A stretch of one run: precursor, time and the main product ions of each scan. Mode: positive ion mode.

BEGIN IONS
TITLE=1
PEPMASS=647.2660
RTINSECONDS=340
129.0920 5
130.1025 6
188.0660 5
205.0980 6
206.1077 7
255.1140 11
257.1237 6
283.1067 8
287.1248 10
299.1046 9
299.1328 18
300.1399 12
301.1119 6
313.1537 100
314.1576 23
315.1293 8
315.1708 6
323.1355 5
340.1365 14
341.1495 9
413.1703 6
424.1484 5
425.1728 8
441.1640 7
442.1687 6
443.1745 14
469.2879 6
647.2682 9
END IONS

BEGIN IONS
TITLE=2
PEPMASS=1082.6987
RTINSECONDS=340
120.0789 80
129.1017 40
136.0731 90
141.1017 17
147.0765 29
169.0946 29
173.1269 16
191.1015 12
201.1181 18
212.1010 13
216.0963 29
230.1105 15
234.1210 16
248.1241 56
270.1446 25
283.1465 13
288.1523 100
289.1577 15
398.1707 20
398.2016 25
400.2167 12
416.2131 75
417.2157 15
422.1966 12
440.2158 49
441.2186 13
574.2892 15
816.4198 12
END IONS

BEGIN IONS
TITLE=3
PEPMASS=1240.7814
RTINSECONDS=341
101.0702 7
120.0792 20
129.1011 17
136.0738 20
141.0657 5
141.1003 11
147.0779 10
169.0962 23
187.1113 5
216.0981 8
226.1177 6
230.1149 6
247.1410 6
248.1222 14
252.1296 6
270.1436 15
271.1445 6
288.1546 100
289.1585 9
311.1728 7
379.1583 5
398.1985 16
416.2127 54
417.2120 12
422.2007 7
440.2136 29
441.2158 8
511.2484 6
END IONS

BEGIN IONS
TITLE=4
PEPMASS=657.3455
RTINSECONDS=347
245.0753 4
251.0953 11
263.0951 3
281.1048 7
299.1148 36
300.1197 6
339.1799 3
451.2137 28
452.2220 8
469.2247 100
470.2294 26
471.2292 5
END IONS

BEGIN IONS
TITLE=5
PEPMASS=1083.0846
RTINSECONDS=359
86.0941 17
101.0672 15
120.0789 96
129.0995 39
136.0737 100
147.0753 21
169.0989 53
187.1057 22
213.0859 14
219.1474 18
223.0995 14
229.1184 14
230.1118 28
234.1226 34
248.1249 36
251.1015 17
262.1151 22
270.1392 38
283.1437 15
288.1550 87
330.1695 16
359.1638 22
376.1830 15
379.1593 22
398.2006 28
416.2104 76
417.2103 16
440.2130 25
END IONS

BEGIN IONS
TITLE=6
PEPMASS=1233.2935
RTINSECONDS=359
104.1071 15
120.0792 30
129.0994 17
136.0735 50
137.0810 8
147.0747 25
184.0700 8
187.1107 12
201.1246 10
212.1057 10
220.1490 9
226.1212 9
230.1107 9
234.1223 10
243.1353 10
248.1216 42
249.1281 9
251.0989 8
270.1396 24
288.1545 60
289.1549 13
416.2095 100
417.2079 12
440.2110 15
444.2245 8
529.2690 10
544.2780 9
702.3334 13
END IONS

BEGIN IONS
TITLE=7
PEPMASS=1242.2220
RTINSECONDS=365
120.0779 31
129.0995 16
130.0474 13
136.0739 57
141.1023 10
147.0755 21
169.0965 30
216.0972 10
219.1482 10
223.1057 12
229.1164 12
230.1130 14
248.1227 52
251.1000 8
269.1240 10
270.1457 27
283.1377 14
288.1557 80
289.1536 17
311.1409 8
398.2013 28
399.2090 9
416.2126 100
417.2212 25
440.2148 17
441.2128 10
526.2617 7
702.3414 20
END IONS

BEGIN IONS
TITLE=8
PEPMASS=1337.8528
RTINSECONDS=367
86.0958 8
104.1064 21
120.0791 25
130.0485 13
136.0748 57
141.1042 9
147.0747 25
169.0966 14
184.0753 27
204.0849 8
216.0986 10
230.1180 8
248.1234 49
249.1259 8
270.1428 27
288.1554 23
365.1819 14
382.2133 10
398.1673 18
398.2129 18
399.1703 11
399.2043 9
416.2117 100
417.2149 16
440.2099 9
544.2714 9
545.2715 11
702.3419 11
END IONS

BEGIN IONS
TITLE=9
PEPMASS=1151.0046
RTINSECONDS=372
101.0695 25
120.0799 100
129.1012 37
130.0495 20
136.0749 82
137.0784 17
141.1016 20
147.0757 29
169.0962 28
183.1448 12
187.1047 11
191.1032 12
201.1197 11
212.1010 16
219.1489 16
223.1046 15
230.1084 18
248.1261 40
269.1270 13
270.1444 22
283.1449 19
288.1540 82
289.1569 17
398.1980 29
416.2133 64
417.2146 12
556.2747 13
702.3387 13
END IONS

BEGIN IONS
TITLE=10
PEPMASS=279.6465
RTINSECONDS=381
86.0951 12
95.0839 4
98.9800 4
104.1053 40
112.9892 22
118.9183 8
124.9980 25
130.9999 11
135.9187 4
136.9303 17
149.0086 11
154.9398 17
162.9458 13
163.0138 4
167.0258 3
172.9506 16
180.9573 13
181.0242 4
184.0721 100
185.0727 8
190.9614 28
192.9551 10
198.9674 27
210.9686 9
216.9766 38
228.9759 20
240.0952 5
END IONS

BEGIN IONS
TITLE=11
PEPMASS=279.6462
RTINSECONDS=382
86.0951 11
95.0843 5
98.9809 8
104.1064 58
105.1089 10
112.9906 24
118.9216 11
124.9987 17
131.0003 20
136.9309 22
149.0104 15
154.9381 25
162.9462 13
166.0614 6
172.9520 21
180.9577 13
181.0213 7
184.0720 100
185.0756 7
190.9621 41
192.9572 14
198.9683 20
205.9474 5
210.9613 7
214.9614 6
216.9782 52
228.9777 14
240.0997 9
END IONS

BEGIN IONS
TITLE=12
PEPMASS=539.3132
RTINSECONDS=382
86.0949 10
95.0834 5
104.1055 44
105.1078 5
133.1007 3
146.9816 26
165.0012 3
181.0267 3
184.0740 16
198.9640 3
216.9774 4
228.9740 4
240.0999 3
319.1785 3
337.2072 10
337.2758 22
359.2513 3
439.2227 4
464.2418 3
473.2039 10
483.2468 100
484.2518 5
502.2200 3
END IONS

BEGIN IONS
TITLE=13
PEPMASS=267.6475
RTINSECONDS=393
86.0949 14
104.1059 50
112.9898 28
118.9225 7
124.9995 27
131.0016 7
135.9208 5
136.9293 19
149.0083 8
154.9412 28
162.9457 17
166.0638 7
167.0254 4
172.9524 33
180.9566 21
184.0733 100
190.9622 38
192.9583 9
198.9655 27
205.9558 4
210.9658 7
214.9660 4
216.9760 59
226.0161 5
228.9790 15
243.1311 5
254.9984 7
258.0439 6
END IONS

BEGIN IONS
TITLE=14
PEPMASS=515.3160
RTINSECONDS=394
86.0954 6
104.1061 52
105.1095 4
146.9811 19
162.9458 3
163.0146 4
184.0749 9
198.9661 5
216.9784 10
240.1004 8
313.2741 33
334.9579 3
415.2230 4
437.1938 4
449.1981 7
459.2491 100
478.2658 5
478.3293 17
479.3364 5
END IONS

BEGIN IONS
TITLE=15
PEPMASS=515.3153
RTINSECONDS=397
86.0967 4
104.1067 42
105.0694 4
105.1102 5
146.9798 11
176.9866 4
184.0755 6
198.9671 3
216.9741 3
308.9474 4
312.2876 3
313.2766 17
415.2150 7
450.2028 4
459.1665 3
459.2527 100
478.2536 3
478.3337 6
496.3416 7
END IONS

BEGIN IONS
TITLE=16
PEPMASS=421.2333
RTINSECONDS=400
114.9623 4
146.9813 63
161.1327 4
164.9924 6
184.0714 8
203.0416 16
221.0553 64
222.0614 5
235.0602 4
240.0971 4
290.9702 4
321.1431 95
322.1506 11
323.1346 5
343.2119 6
369.2139 6
421.2350 100
END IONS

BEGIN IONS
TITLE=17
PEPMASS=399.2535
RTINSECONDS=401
86.0951 12
98.9821 8
115.9630 6
124.9979 16
133.0995 6
135.1128 5
136.0845 5
162.9432 5
163.0148 10
181.0254 8
184.0709 21
199.0709 9
216.9812 5
219.0651 6
264.2611 6
283.2710 6
313.2115 10
319.1966 38
320.1852 5
331.2198 15
333.2040 5
336.2049 5
337.2073 100
338.2098 19
339.2185 15
340.2301 5
END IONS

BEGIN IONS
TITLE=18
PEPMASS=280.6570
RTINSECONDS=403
86.0962 5
98.9840 8
104.1055 39
112.9901 27
118.9187 16
124.9967 19
131.0017 13
136.9292 26
149.0140 14
154.9418 12
162.9489 30
165.0343 4
166.0657 5
172.9522 28
178.9431 6
180.9586 15
184.0720 100
185.0744 4
190.9626 42
192.9567 10
198.9669 40
210.9667 11
214.9625 7
216.9783 51
220.9747 5
228.9805 30
240.0996 5
273.0090 5
END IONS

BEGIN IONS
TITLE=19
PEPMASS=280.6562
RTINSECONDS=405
86.0944 8
104.1064 40
105.1114 5
112.9891 12
118.9199 12
124.9987 24
130.9996 13
135.9190 4
136.9291 20
136.9995 3
149.0094 3
149.0587 3
154.9435 10
162.9459 14
163.0125 4
172.9512 21
180.9571 11
184.0736 100
185.0701 5
190.9626 29
192.9576 9
196.9498 4
198.9669 14
210.9639 7
216.9792 46
228.9776 19
229.9873 3
255.0002 4
END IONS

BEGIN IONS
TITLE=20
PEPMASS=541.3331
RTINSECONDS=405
86.0948 5
104.1060 57
105.1102 4
146.9817 20
184.0734 12
216.9768 7
240.1002 5
339.2248 4
339.2910 27
441.2420 4
475.2167 8
485.2668 100
486.2684 5
504.2892 4
504.3480 11
505.3445 4
END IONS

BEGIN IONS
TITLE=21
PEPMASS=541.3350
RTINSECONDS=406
86.0960 4
104.1064 60
146.9807 20
180.9577 3
184.0744 15
216.9795 7
339.2221 4
339.2890 22
340.2881 3
441.2389 4
475.2184 6
483.2545 3
485.2661 100
486.2717 5
504.3502 11
END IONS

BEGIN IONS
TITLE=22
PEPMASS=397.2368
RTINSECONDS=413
86.0971 6
108.9863 5
125.0036 5
131.9742 4
135.0801 9
163.0188 24
180.9617 5
181.0278 6
184.0739 25
198.9715 4
201.0797 5
239.0920 8
264.2706 9
313.2053 20
319.1938 58
331.1854 6
331.2169 5
332.2265 5
335.1790 5
337.2051 100
338.2031 18
339.2170 11
355.1971 6
369.4023 5
395.2788 7
397.2355 6
END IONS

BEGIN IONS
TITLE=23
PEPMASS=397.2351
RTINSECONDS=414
86.0957 4
98.9838 4
109.0977 10
116.0972 4
124.9979 19
157.1052 5
162.9411 5
163.0154 9
180.9607 6
184.0748 20
212.9361 4
216.9774 5
258.0432 7
262.2496 5
264.2664 4
319.1940 45
320.1968 6
331.2152 14
337.2087 100
338.2132 17
339.2133 11
355.2076 9
397.2302 8
END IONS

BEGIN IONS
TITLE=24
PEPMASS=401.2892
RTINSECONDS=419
86.0932 13
109.0998 9
117.9581 7
124.9984 20
146.9915 6
162.9904 6
163.0142 30
180.9609 6
181.0289 6
184.0422 7
184.0726 26
190.9615 9
198.9698 8
258.0358 6
264.2639 8
283.2622 7
313.2107 10
314.2072 10
319.1891 25
320.1958 15
321.1945 6
331.2159 19
332.2205 14
337.2065 100
338.2039 27
339.2212 24
340.2197 6
343.1979 8
END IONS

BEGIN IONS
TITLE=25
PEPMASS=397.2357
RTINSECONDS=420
86.0951 5
94.0651 4
124.9979 11
136.9982 5
149.0195 5
162.9183 4
163.0154 23
181.0226 4
184.0731 10
185.0777 4
203.0615 4
216.9782 9
224.1053 4
257.1046 5
264.2738 6
265.2688 6
313.2063 15
319.1941 33
320.1992 12
331.2186 19
337.2065 100
338.2079 11
339.2187 7
343.1996 4
349.2246 5
355.2228 7
360.2197 4
END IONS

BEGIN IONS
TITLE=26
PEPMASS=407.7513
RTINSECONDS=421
86.0958 9
104.0985 8
107.0788 5
123.1149 5
124.9994 16
149.1286 7
163.0124 16
165.0241 5
174.9910 8
181.0280 9
184.0742 100
184.9889 6
191.0023 7
199.0249 10
221.0445 5
237.0684 8
262.2531 7
264.2699 25
265.2761 6
307.1387 7
333.1449 8
336.1735 5
339.2193 7
347.2168 6
END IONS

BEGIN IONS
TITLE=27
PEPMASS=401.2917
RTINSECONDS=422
97.0224 6
117.9626 5
125.0000 13
136.9287 11
163.0179 31
184.0681 15
190.9640 9
224.1011 5
257.1043 5
264.2711 10
313.2087 6
319.1936 16
320.2049 14
331.2178 12
332.1791 5
335.1962 5
337.1063 5
337.2077 100
338.2098 32
339.2236 16
341.2039 10
361.2174 6
END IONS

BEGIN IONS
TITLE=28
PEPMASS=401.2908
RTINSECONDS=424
86.0952 12
109.0298 6
115.9554 8
124.9953 9
137.0006 5
163.0133 15
184.0744 17
216.9821 7
247.9369 4
295.1882 7
313.1978 8
319.1935 24
320.2043 10
331.2144 18
332.2234 10
337.1200 5
337.2041 100
338.2086 25
339.2138 12
341.2021 7
355.2124 8
363.2167 5
399.2511 6
END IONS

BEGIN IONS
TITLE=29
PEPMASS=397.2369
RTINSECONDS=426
86.0953 10
98.9837 5
105.0706 4
125.0000 22
163.0176 22
181.0264 15
184.0714 27
190.9659 4
216.9756 5
262.2476 4
264.2627 6
295.1923 8
313.2018 11
317.1756 5
319.1950 53
320.2002 8
331.2140 12
335.2002 7
337.1592 10
337.2062 100
338.2089 18
355.2191 10
360.2133 6
END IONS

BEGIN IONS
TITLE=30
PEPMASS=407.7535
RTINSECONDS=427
86.0941 13
125.0005 26
137.0047 6
143.0003 6
157.0125 6
163.0137 17
166.9980 7
169.0262 7
172.9806 6
174.9935 7
175.0213 6
176.9851 13
181.0318 7
183.0300 8
184.0735 100
185.0704 8
186.9798 6
189.0051 10
198.9941 7
199.0313 7
262.2502 13
264.2684 29
265.2691 13
311.1367 6
332.1662 8
333.1444 6
335.1687 24
343.2019 7
END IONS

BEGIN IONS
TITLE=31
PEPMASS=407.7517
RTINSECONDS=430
82.0626 5
86.0921 6
107.0813 5
125.0018 21
145.9931 4
156.9796 5
157.0127 6
163.0154 8
164.0211 5
165.0221 5
168.9971 5
174.9882 8
181.0266 5
183.0248 4
184.0739 100
185.0085 7
185.0738 12
188.9757 5
189.0071 8
211.0379 5
221.0280 5
262.2523 10
264.2664 26
333.1478 6
334.1799 5
335.1665 10
343.1973 9
351.1555 5
END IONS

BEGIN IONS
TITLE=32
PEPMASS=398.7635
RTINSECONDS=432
86.0972 4
124.9994 9
163.0155 20
181.0260 7
184.0728 22
216.9761 6
264.2637 3
313.1942 6
319.1959 35
320.1977 11
331.2163 10
337.2052 100
338.2067 13
339.2162 10
340.2168 3
355.2144 4
360.2169 8
END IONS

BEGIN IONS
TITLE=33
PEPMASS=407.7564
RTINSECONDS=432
121.1024 5
124.9990 15
161.1334 8
163.0153 31
174.9886 5
176.9871 6
183.0336 8
184.0730 100
185.0732 17
186.9875 5
189.0047 10
191.0076 5
191.0354 6
201.0100 6
227.0395 6
229.0320 6
255.0670 9
256.0240 6
262.2530 12
264.2673 19
265.2745 15
279.0989 5
288.0535 5
333.1560 7
334.1758 9
335.1729 10
343.1944 11
361.2102 6
END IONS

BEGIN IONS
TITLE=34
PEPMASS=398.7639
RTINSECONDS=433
79.0547 4
86.0946 6
98.9827 5
124.9970 11
163.0185 25
166.0605 4
180.9532 3
184.0744 13
198.9687 3
216.9789 5
239.0948 4
262.2545 6
264.2661 5
283.2612 6
313.2044 8
317.1779 3
319.1965 33
320.1982 4
321.2026 4
331.2123 17
332.2147 6
337.2060 100
338.1774 5
338.2102 17
339.2286 4
341.1836 4
355.2137 7
360.2238 4
END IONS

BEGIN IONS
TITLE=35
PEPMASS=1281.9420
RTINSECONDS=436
104.1062 5
184.0731 100
185.0765 5
524.3727 42
525.3772 11
758.5728 32
759.5789 14
760.5865 4
1281.9481 9
END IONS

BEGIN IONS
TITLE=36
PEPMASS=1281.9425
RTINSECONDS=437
104.1058 4
184.0731 100
185.0751 5
524.3743 39
525.3770 9
758.5751 32
759.5792 13
760.5814 5
1281.9321 7
END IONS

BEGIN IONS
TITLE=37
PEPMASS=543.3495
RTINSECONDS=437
85.0826 3
104.1088 39
146.9811 24
184.0730 11
216.9778 4
281.0620 4
299.0639 10
341.2341 3
341.3065 29
478.3288 6
485.2637 4
487.1661 4
487.2808 100
488.2844 7
506.3612 6
END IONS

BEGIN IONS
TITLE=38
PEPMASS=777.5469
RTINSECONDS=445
86.0972 8
146.9813 54
184.0731 100
185.0747 6
465.2411 4
478.3343 12
502.3353 10
503.3299 3
575.5090 15
576.5056 4
597.4909 36
598.4866 8
721.4788 24
END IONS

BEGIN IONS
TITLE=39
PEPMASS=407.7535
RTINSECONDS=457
86.0952 10
102.0908 7
124.9981 9
130.9991 5
149.0031 4
153.0212 6
157.0181 6
159.0124 4
163.0156 24
170.9970 5
174.9922 8
176.9856 4
181.0232 7
184.0728 100
184.9912 5
185.0132 8
185.0762 8
186.9921 4
189.0045 17
203.0219 6
205.0220 4
225.0415 9
227.0364 4
262.2547 5
264.2676 19
333.1560 6
334.1681 8
335.1697 9
END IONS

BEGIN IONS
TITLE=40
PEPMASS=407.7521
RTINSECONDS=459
86.0960 10
125.0006 19
131.0016 7
140.9864 8
143.0013 10
151.0064 7
159.0101 7
163.0147 32
167.0289 10
169.0181 7
170.9994 7
171.0321 8
174.9900 16
176.9911 9
181.0242 13
184.0720 100
185.0758 12
186.9799 7
189.0033 31
191.0033 10
191.0370 7
193.0495 7
213.0403 7
262.2524 13
264.2690 25
265.2727 6
334.1684 21
335.1650 11
END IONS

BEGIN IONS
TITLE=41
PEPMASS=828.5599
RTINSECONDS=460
86.0938 4
146.9816 22
147.0465 7
184.0731 100
185.0760 10
478.3392 3
502.3357 4
623.5046 4
627.5359 4
645.4943 26
646.4911 13
647.4999 7
649.5171 3
769.4900 15
770.4897 6
771.4985 4
773.5143 4
828.5612 14
END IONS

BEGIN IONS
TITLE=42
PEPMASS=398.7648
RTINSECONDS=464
86.0943 8
115.9613 5
124.9999 10
133.9696 6
147.0001 7
148.9588 7
149.1277 7
149.9914 5
153.0471 8
163.0152 17
179.0352 5
181.0240 10
181.0473 7
184.0714 48
216.9699 6
245.1097 7
248.9786 5
258.0388 7
264.2650 7
313.2110 8
319.1931 37
320.2014 9
331.2155 23
332.2168 5
337.2071 100
338.2104 12
339.1981 6
355.2143 6
END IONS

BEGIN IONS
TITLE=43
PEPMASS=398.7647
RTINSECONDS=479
106.9878 4
115.9600 7
124.9985 25
131.0047 4
133.9547 4
136.9259 6
163.0154 16
166.0611 11
170.0089 4
184.0726 100
197.0619 5
210.0583 5
212.0523 5
216.9781 12
222.0388 5
228.0570 6
229.9811 7
264.2686 13
273.9969 5
313.2044 7
319.1988 22
320.1960 6
331.2141 12
332.2151 5
337.1423 7
337.2048 72
338.2130 8
339.2119 7
END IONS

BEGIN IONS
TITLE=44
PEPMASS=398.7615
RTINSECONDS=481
104.1059 5
124.9984 12
133.9725 5
141.0898 6
151.0719 7
163.0131 12
165.0057 7
169.0880 11
172.0267 5
184.0298 5
184.0733 100
196.0332 5
197.0807 8
198.9725 5
208.0609 5
225.0495 6
256.0021 7
258.0047 13
264.2642 6
274.0017 6
286.1569 5
313.2024 8
319.1960 12
321.1964 5
331.2190 11
337.2051 44
338.2115 8
339.2233 7
END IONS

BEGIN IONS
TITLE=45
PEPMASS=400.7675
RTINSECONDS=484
86.0930 6
95.0827 5
104.1079 6
115.9621 6
117.9591 4
125.0000 11
133.9736 4
163.0164 9
184.0741 100
185.0755 9
210.0239 6
225.0644 4
227.0935 7
255.9913 5
258.0044 12
260.0016 4
264.2670 14
273.0013 4
274.0011 7
319.1974 8
320.1847 4
331.2208 4
337.2051 33
338.1864 5
338.2168 4
339.2135 5
340.2194 4
355.1990 4
END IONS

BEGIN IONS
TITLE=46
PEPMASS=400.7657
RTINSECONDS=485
104.1060 4
115.9624 5
117.9605 5
121.0968 3
124.9984 12
145.0144 5
163.0199 8
170.0191 3
177.0119 4
184.0728 100
185.0765 8
194.0326 4
195.0587 3
205.0403 4
256.0070 4
258.0038 7
264.2170 3
264.2694 11
270.0114 3
272.9939 6
274.0014 5
274.9847 4
313.2027 4
317.9762 3
319.1978 8
337.2046 26
338.2039 5
339.2154 8
END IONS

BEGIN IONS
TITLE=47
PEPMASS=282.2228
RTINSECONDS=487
134.0950 100
135.0999 12
170.0950 5
210.1264 19
211.1358 18
212.1395 6
282.2239 86
END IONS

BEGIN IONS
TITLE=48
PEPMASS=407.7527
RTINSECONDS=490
86.0968 11
102.0928 6
116.9843 6
124.9997 21
140.9863 10
157.0141 6
163.0164 24
174.9913 5
176.9799 5
181.0296 7
182.9988 4
183.0317 7
184.0356 5
184.0735 100
184.9843 4
185.0118 14
185.0790 7
189.0038 13
191.0065 5
199.0311 7
203.0198 6
211.0295 5
217.0345 6
225.0472 6
262.2543 5
264.2690 15
334.1690 7
335.1702 5
END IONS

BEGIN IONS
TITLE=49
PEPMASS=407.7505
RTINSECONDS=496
86.0971 9
98.9806 4
104.1050 6
124.9986 12
131.0017 4
140.9858 5
142.9743 5
142.9997 7
157.0193 7
163.0164 19
169.0182 5
170.9966 5
174.9907 12
181.0229 11
184.0443 5
184.0722 100
185.0122 6
185.0778 11
189.0049 12
201.0017 7
225.0405 8
262.2491 7
264.2699 26
272.9864 5
333.1560 5
334.1739 9
336.1584 5
352.1768 4
END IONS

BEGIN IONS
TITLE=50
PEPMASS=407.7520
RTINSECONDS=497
104.1017 4
116.9842 6
125.0005 17
133.0022 5
140.9889 5
151.0029 5
157.0151 8
163.0130 19
165.0206 6
170.9970 8
174.9883 11
183.0338 5
184.0737 100
185.0097 8
185.0739 6
187.0048 6
189.0063 16
190.9990 9
199.0018 4
199.0235 6
205.0482 5
239.2384 4
262.2531 10
264.2690 15
265.2692 5
281.0967 5
283.2594 5
334.1724 8
END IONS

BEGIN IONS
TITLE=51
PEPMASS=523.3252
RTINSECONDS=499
104.1059 1
163.1470 1
184.0732 22
255.9892 1
258.0068 1
274.0029 2
360.9707 1
411.1973 2
467.2703 5
468.2576 2
521.3066 1
523.3270 100
END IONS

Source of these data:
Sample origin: Homo sapiens
Mass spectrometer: maXis
Run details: material: plasma
Title: S aureus infection biomarkers
